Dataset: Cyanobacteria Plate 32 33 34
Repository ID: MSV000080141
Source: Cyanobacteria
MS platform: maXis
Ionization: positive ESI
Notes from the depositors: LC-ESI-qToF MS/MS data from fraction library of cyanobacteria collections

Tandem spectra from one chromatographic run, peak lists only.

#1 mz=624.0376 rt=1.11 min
- main peaks, above 20% of base peak: 622.0287
- other peaks, below 20%: 540.0029	393.9715	475.9940	455.9870	477.9878	331.9539	558.0150	352.9405	351.9637	395.9627	371.9640	330.9992	624.0346	602.0307	291.9385	414.9640	353.9584	373.9628	541.0099	287.9523	269.9357	411.9750	354.9309	246.9842	458.0637	268.9250	204.9720

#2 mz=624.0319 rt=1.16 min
- main peaks, above 20% of base peak: 622.0276
- other peaks, below 20%: 540.0038	455.9867	393.9714	477.9883	475.9924	415.9726	331.9509	289.9471	274.9318	413.9784	351.9649	269.9350	558.0173	457.9806	624.0267	622.1270	267.9427	332.9369	414.9615	353.9583	495.9949	185.9502	245.9372	248.9776	290.9315	291.9412	287.9464

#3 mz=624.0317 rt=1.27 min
- main peaks, above 20% of base peak: 622.0285
- other peaks, below 20%: 540.0071	475.9961	455.9861	331.9562	415.9747	477.9898	413.9802	393.9706	558.0149	289.9434	332.9342	353.9572	125.9946	291.9396	287.9439	170.9659	329.9554	204.9709	245.9416	395.9703	269.9370	372.9618	228.9700	351.9615	624.0236	292.9131	457.9918

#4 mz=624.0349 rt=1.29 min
- main peaks, above 20% of base peak: 622.0289
- other peaks, below 20%: 540.0038	455.9866	477.9893	393.9702	558.0192	475.9961	289.9435	413.9803	329.9541	331.9531	333.9494	457.9774	290.9255	541.0052	125.9894	212.9160	415.9728	624.0388	288.9353	291.9373	559.0176	123.9964	311.9462	351.9612	353.9594	352.9464	414.9646

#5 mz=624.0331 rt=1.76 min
- main peaks, above 20% of base peak: 622.0288
- other peaks, below 20%: 540.0031	477.9873	393.9679	475.9973	331.9564	558.0185	415.9723	455.9857	351.9574	289.9430	624.0338	413.9749	271.9305	267.9427	287.9458	274.9384	494.0012	311.9424	290.0020	541.0116	329.9541	333.9531	457.9815	391.9715	228.9053	311.9797	247.9311

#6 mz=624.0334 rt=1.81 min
- main peaks, above 20% of base peak: 622.0298
- other peaks, below 20%: 540.0046	393.9709	331.9571	413.9748	624.0322	455.9836	415.9702	477.9886	475.9944	351.9593	291.9367	541.0118	290.9224	329.9561	289.9444	247.9303	311.9489	285.9518	558.0146	457.9858	269.9380	248.9773	352.9390	267.9458	395.9693	414.9646	274.9360

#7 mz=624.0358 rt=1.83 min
- main peaks, above 20% of base peak: 622.0279
- other peaks, below 20%: 540.0053	558.0125	477.9919	475.9941	413.9759	393.9735	351.9639	290.9300	331.9557	415.9703	455.9860	309.9528	624.0291	541.0027	395.9661	269.9536	411.9823	329.9562	267.9346	292.9263	310.9996	291.9432	289.9407	391.9814	204.9718	373.9611	352.9435

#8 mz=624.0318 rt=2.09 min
- main peaks, above 20% of base peak: 622.0279
- other peaks, below 20%: 540.0048	475.9951	477.9865	393.9690	455.9830	413.9765	558.0148	331.9537	329.9562	246.9202	457.9807	415.9720	269.9350	351.9574	289.9406	478.9891	395.9648	290.9242	624.0281	435.9915	519.9953	290.0048	559.0183	311.9463	354.9419	391.9725	312.9319

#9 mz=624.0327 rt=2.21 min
- main peaks, above 20% of base peak: 622.0289
- other peaks, below 20%: 540.0061	477.9882	393.9693	413.9753	475.9901	289.9431	558.0151	455.9893	351.9576	415.9693	191.9561	624.0330	333.9475	291.9373	247.9366	269.9366	311.9445	290.9292	457.9840	396.9517	331.9522	391.9751	245.9408	309.9513	267.9353	125.9909	494.0084

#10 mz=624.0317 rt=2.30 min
- main peaks, above 20% of base peak: 622.0286
- other peaks, below 20%: 540.0059	477.9893	393.9704	558.0156	475.9915	455.9842	415.9736	413.9755	541.0051	624.0322	290.9265	309.9552	331.9547	559.0199	457.9811	494.0051	291.9377	391.9695	351.9601	243.9427	287.9432	398.9594	329.9547	267.9300	269.9363	289.9438	375.9673

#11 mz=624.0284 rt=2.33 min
- main peaks, above 20% of base peak: 622.0289
- other peaks, below 20%: 540.0034	393.9697	475.9957	289.9436	455.9870	477.9846	331.9547	558.0131	373.9673	291.9389	333.9493	415.9745	287.9456	395.9624	351.9650	624.0375	353.9492	413.9792	371.9688	332.9338	329.9538	394.9642	269.9366	396.9595	391.9749	125.9942	271.9853

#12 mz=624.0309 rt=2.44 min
- main peaks, above 20% of base peak: 622.0284
- other peaks, below 20%: 540.0064	475.9889	413.9763	477.9853	393.9693	558.0153	289.9447	331.9546	415.9731	541.0065	455.9819	353.9554	624.0341	457.9836	267.9431	351.9601	269.9356	352.9463	292.9265	456.9892	248.9768	290.0041	285.9503	287.9419	125.9907	168.0042	411.9740

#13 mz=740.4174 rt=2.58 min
- main peaks, above 20% of base peak: 740.4161
- other peaks, below 20%: 537.3364	188.1280	280.1989	262.1911	287.1853	305.1962	138.0643	126.0589	322.2271	204.0827	261.3097	216.1205	525.2982	306.1981	519.3231	304.2127

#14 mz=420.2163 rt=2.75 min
- main peaks, above 20% of base peak: 152.0489	420.2169
- other peaks, below 20%: 288.1363	100.1112	154.0458	153.0509	172.1120	137.0448	135.0220	291.2708	119.0853	237.1036	185.1150	418.1990	284.1869	386.2078	289.1441	316.1677	418.2327	236.1497	205.0912	271.0702	186.1467	275.1309	304.1344

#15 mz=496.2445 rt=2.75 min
- main peaks, above 20% of base peak: 496.2462	432.2460	433.2527
- other peaks, below 20%: 494.2599	250.1508	276.1628	175.0750	361.2058	303.1396	184.0696	432.3207	418.2299	186.0920	204.0976	494.1796	278.1443	493.2544	188.1124	205.0776	181.0742

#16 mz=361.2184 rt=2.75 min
- main peaks, above 20% of base peak: 361.2195	359.2023
- other peaks, below 20%: 342.2371	359.2381	166.0527	136.0591	341.1534	273.1183	236.1395	263.1489	256.0934	201.1323

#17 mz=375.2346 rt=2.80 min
- main peaks, above 20% of base peak: 375.2344
- other peaks, below 20%: 373.2207	373.2648	114.1267	171.0880	214.0958	178.0901	266.1764	232.0910	273.1606	260.1929	298.1711

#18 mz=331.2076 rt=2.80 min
- main peaks, above 20% of base peak: 331.2078
- other peaks, below 20%: 329.1892	167.1536	226.0983	329.1350	157.0769	214.1097	162.0935	147.8364	255.1182	240.0028	311.1665	257.1281	269.1191

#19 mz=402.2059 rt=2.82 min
- main peaks, above 20% of base peak: 152.0488	402.2041
- other peaks, below 20%: 400.2541	114.0916	142.0867	241.1025	105.0707	154.0481	293.1855	227.1768	135.0235	323.9405	288.1369	370.1775	205.0903	213.1589	161.0946	137.0996	157.0975	198.0545	292.9005	107.0842	136.0667	387.2386	143.0847	120.0854	109.0649	119.0840

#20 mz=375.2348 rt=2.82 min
- main peaks, above 20% of base peak: 375.2360
- other peaks, below 20%: 373.2192	373.2693	114.1281	177.1047	153.0497	256.0463	115.1305	360.2027	137.0447	160.0792	307.1520	249.1598	314.1087	160.1374	179.1035	247.0681

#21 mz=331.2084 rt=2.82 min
- main peaks, above 20% of base peak: 331.2084
- other peaks, below 20%: 226.0955	329.1963	149.0576	262.2168	142.0618	164.0754	242.0992	252.1295	329.1553	256.1063	136.0765	154.0684

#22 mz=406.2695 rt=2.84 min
- main peaks, above 20% of base peak: 142.0861	114.0913	293.1832	227.1743
- other peaks, below 20%: 143.0898	404.2147	134.0956	115.0940	166.0887	180.0998	154.0439	152.0496	142.1115	406.2703	294.1860	167.0611	387.2391	228.1743	361.1370	153.0556	138.0952	295.1956	226.0822	119.0863	182.0792	404.2603	205.0772	151.1159

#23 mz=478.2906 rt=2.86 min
- main peaks, above 20% of base peak: 299.1972	300.1999	214.1454
- other peaks, below 20%: 478.2915	460.2808	271.1985	253.1517	228.1152	158.1167	202.1063	105.0714	330.2180	186.1140	205.1024	145.0972	168.1019	134.0576	448.2607	136.0611	164.1068	136.1122	159.0920	168.1368	176.1092	174.1343	158.0583

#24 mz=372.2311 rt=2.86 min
- main peaks, above 20% of base peak: 152.0488	372.2310
- other peaks, below 20%: 100.1117	188.0527	153.0502	184.0923	275.2077	354.2175	161.1193	154.0414	135.0215	287.1951	173.1049	311.0690	354.2687	355.2198	161.0665	340.1797	356.2110	227.2271	136.0624	147.1196	156.0961

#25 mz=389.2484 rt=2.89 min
- main peaks, above 20% of base peak: 389.2505	152.0488
- other peaks, below 20%: 387.2852	114.1270	135.0224	356.2013	153.0536	300.1688	110.0258	182.0969	218.0935	136.0612	165.0962	186.1211	137.0463	107.0787	387.2400	154.0457	159.0642	284.1115	138.0959	260.1209	331.2127	303.1058	332.1718	341.1820	204.0994	245.1560

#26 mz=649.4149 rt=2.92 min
- main peaks, above 20% of base peak: 649.4161	114.1282	440.3092	327.2262	299.2326	281.1857
- other peaks, below 20%: 184.0719	328.2302	300.2360	441.3214	323.1975	210.1080	282.1889	647.2264	310.1391	166.0597	150.0914	196.0925	185.1299

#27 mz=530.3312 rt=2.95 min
- main peaks, above 20% of base peak: 530.3295
- other peaks, below 20%: 512.3234	144.0995	236.1492	137.0606	184.0749	287.2630	528.2377	510.3444	157.0963	231.1743	513.3294	528.3217	219.0900	270.1525	368.1566	117.0689	136.0638	369.2710	451.2297	123.1136	138.0657

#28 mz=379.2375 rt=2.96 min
- main peaks, above 20% of base peak: 188.0526	379.2377	205.0801
- other peaks, below 20%: 363.2229	170.1174	171.1488	199.1431	138.0914	363.7249	189.0560	280.1681	190.0503	374.1890	185.1649	154.1231	213.1576	206.0797	140.1079	331.1899	364.2267	124.0770	329.7037	273.1643	347.2112	172.1314	186.1508	309.2159	208.1318

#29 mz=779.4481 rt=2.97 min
- main peaks, above 20% of base peak: 779.4490
- other peaks, below 20%: 581.3071	184.0737	777.4024	505.3266	748.3788	520.3620	472.2482	615.2217

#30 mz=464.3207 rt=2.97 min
- main peaks, above 20% of base peak: 432.2938	433.2972	464.3210
- other peaks, below 20%: 236.1483	430.2878	412.2848	319.2424	144.1019	434.3002	413.2921	271.1938	320.1486	189.0587	159.1183	329.2081	371.1309	191.1462	175.1129	237.1501	174.2144	164.1095	172.0922	462.2031	447.2498	462.2883	91.0525	285.1784	165.0915

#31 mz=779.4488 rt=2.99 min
- main peaks, above 20% of base peak: 779.4481
- other peaks, below 20%: 775.4807	405.1732	549.2878	635.7953	581.3105	777.4323	519.3550	472.2430	184.1256	748.4187	184.0755	229.1349

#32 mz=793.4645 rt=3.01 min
- main peaks, above 20% of base peak: 793.4645
- other peaks, below 20%: 190.0468	533.3667	539.2929	472.2353	448.3151	184.0761	709.4795	431.3000	581.3007	401.1715

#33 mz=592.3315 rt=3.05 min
- main peaks, above 20% of base peak: 142.0863	114.0919	227.1758
- other peaks, below 20%: 388.2606	134.0963	592.3301	143.0888	228.1778	162.0925	479.2448	389.2620	303.1694	115.0944	190.0843	114.1262	366.1620	184.0740	275.1708	205.0788	188.0551	367.2407	480.2508	189.0533	304.1688	144.0942	369.2759

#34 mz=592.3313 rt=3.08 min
- main peaks, above 20% of base peak: 142.0868	114.0913	227.1748	388.2582
- other peaks, below 20%: 592.3295	134.0966	389.2574	143.0905	162.0910	303.1671	590.3150	184.0717	228.1775	479.2451	160.1358	366.1609	114.1276	115.0956	254.1393	121.0982	304.1727	590.3943	590.2426	305.1743	530.3171	105.0716	100.1104	206.0830

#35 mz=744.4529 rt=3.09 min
- main peaks, above 20% of base peak: 336.1815	100.1130	458.2544	715.4646	304.1550	567.4108	154.1231	521.3222
- other peaks, below 20%: 744.4532	186.1488	310.2018	138.0917	716.4668	170.1177	459.2559	281.1857	337.1832	313.2131	426.2958	522.3245	490.2790	123.0807	568.4135	188.1277	101.1151	285.2184	305.1584	168.1013

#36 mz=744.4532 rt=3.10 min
- main peaks, above 20% of base peak: 458.2542	336.1810	100.1128	715.4642	304.1547	154.1223	567.4125	521.3226	744.4535	310.2008	313.2117	716.4672
- other peaks, below 20%: 138.0918	170.1179	459.2566	186.1484	426.2935	281.1857	337.1835	285.2153	242.1735	490.2785	188.1291	199.1804	123.0805	568.4139	522.3257	517.2903

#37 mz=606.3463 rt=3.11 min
- main peaks, above 20% of base peak: 100.1123	241.1904	606.3480	402.2752
- other peaks, below 20%: 184.0710	242.1937	403.2780	114.0894	241.2265	101.1149	334.1888	604.3635	104.1054	222.0877	128.1060	404.2855	440.3101	223.1173	382.2461

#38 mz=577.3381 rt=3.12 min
- main peaks, above 20% of base peak: 213.1600	142.0865	114.0919
- other peaks, below 20%: 227.1755	214.1620	577.3365	365.1882	204.1020	464.2522	115.0940	134.0971	143.0889	374.2428	120.0809	185.1640	334.1432	128.0724	351.1682	366.1890	465.2522	228.1796	261.1599	233.1593	144.0869	116.0957

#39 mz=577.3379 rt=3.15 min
- main peaks, above 20% of base peak: 213.1603	142.0864	114.0922
- other peaks, below 20%: 214.1633	365.1845	143.0890	115.0944	134.0977	185.1647	374.2428	215.1665	227.1750	204.1018	366.1902	577.3386

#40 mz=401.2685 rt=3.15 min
- main peaks, above 20% of base peak: 401.2677	114.1278	170.1180	188.0518	138.0912	190.0690	205.0780
- other peaks, below 20%: 154.1231	100.1139	385.2549	241.1909	115.1333	384.7512	298.2252	148.0783	384.2452	399.1743	99.0154	152.1124	114.0996	208.1303	350.1647	399.2716	292.1888	171.1218	242.1912	186.1454	313.2205

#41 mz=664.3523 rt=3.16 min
- main peaks, above 20% of base peak: 299.1959	460.2809	664.3474	214.1434	168.1016	300.1993	461.2802
- other peaks, below 20%: 271.2017	186.1130	215.1497	214.1049	300.2390	293.1854	215.1131	101.0613	216.0986	134.0933	587.1805	169.1035	347.1952	184.0753	662.3649	485.1859	595.2728	366.1615	162.0926	462.2730	348.2012

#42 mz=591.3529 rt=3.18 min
- main peaks, above 20% of base peak: 142.0865	114.0917	227.1759
- other peaks, below 20%: 143.0898	100.1125	228.1795	134.0952	591.3539	162.0905	115.0952	365.1840	478.2690	163.0947	241.1930	303.1671	135.1007	229.1800	190.0851	367.1867	244.1350	388.2626	187.1095	135.0788	389.2557	588.3909	184.0762	588.3456	479.2724

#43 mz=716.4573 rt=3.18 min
- main peaks, above 20% of base peak: 100.1124	716.4567	369.2752	587.3785
- other peaks, below 20%: 322.1997	430.2539	687.4677	370.2793	458.2533	188.1232	242.1736	371.2782	588.3812	310.2061	336.1871	101.1140	414.2799	539.3723	521.3158	184.0731	342.2731	202.0892	687.4322	234.1494	688.4337	138.0907	154.1244	714.3710

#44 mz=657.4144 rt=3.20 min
- main peaks, above 20% of base peak: 326.2434	439.3277
- other peaks, below 20%: 171.1498	100.1122	327.2469	440.3318	340.2584	199.1463	210.1493	172.1512	328.2509	184.0739	128.1078	101.1145	341.2648	200.1453	241.1888	453.3380	142.0845	655.4001	332.1737	185.1618	654.3477	101.1386	196.1317	439.1187	213.1587	441.3321

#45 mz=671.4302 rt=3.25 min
- main peaks, above 20% of base peak: 340.2601	453.3434	341.2620
- other peaks, below 20%: 100.1125	185.1644	210.1484	454.3456	213.1595	340.3001	342.2645	455.3488	101.1160	241.1895	214.1611	211.1510

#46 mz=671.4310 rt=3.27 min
- main peaks, above 20% of base peak: 340.2604	453.3434
- other peaks, below 20%: 100.1122	341.2626	210.1488	185.1646	454.3455	213.1600	342.2629	241.1915	455.3467	186.1683	114.0922	214.1623

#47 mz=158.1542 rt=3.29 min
- main peaks, above 20% of base peak: 158.1538
- other peaks, below 20%: 102.0913

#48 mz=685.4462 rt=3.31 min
- main peaks, above 20% of base peak: 354.2754	100.1125	467.3583
- other peaks, below 20%: 355.2776	227.1764	468.3608	210.1486	199.1806	101.1160	356.2790	228.1779	241.1897	142.0851	211.1515	685.4444	469.3664	309.2181	143.1212	219.0943

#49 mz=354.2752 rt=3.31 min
- main peaks, above 20% of base peak: 188.0523	189.0546	114.0509
- other peaks, below 20%: 205.0781	190.0489	173.0292	227.1763	243.1411	155.0741	166.0893	174.0276	303.2023

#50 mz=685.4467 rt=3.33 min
- main peaks, above 20% of base peak: 354.2757	100.1126	467.3599	355.2782	227.1745
- other peaks, below 20%: 468.3606	210.1477	199.1809	228.1776	685.4453	128.1057	241.1906	101.1148	168.1733	142.0856	356.2798	219.0923	332.1756	200.1820	169.1686	309.2293

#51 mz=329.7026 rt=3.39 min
- main peaks, above 20% of base peak: 188.0524	214.1449	205.0784	196.1334	327.2274	186.1489	100.1132	168.1388
- other peaks, below 20%: 329.7005	150.1192	132.1019	189.0575	206.0801	215.1471	207.0741	134.0996	236.1232	114.0882	128.1106	300.2353	197.1369	323.2344	210.1483	326.2444	171.1123	324.2397	112.0777	166.0823
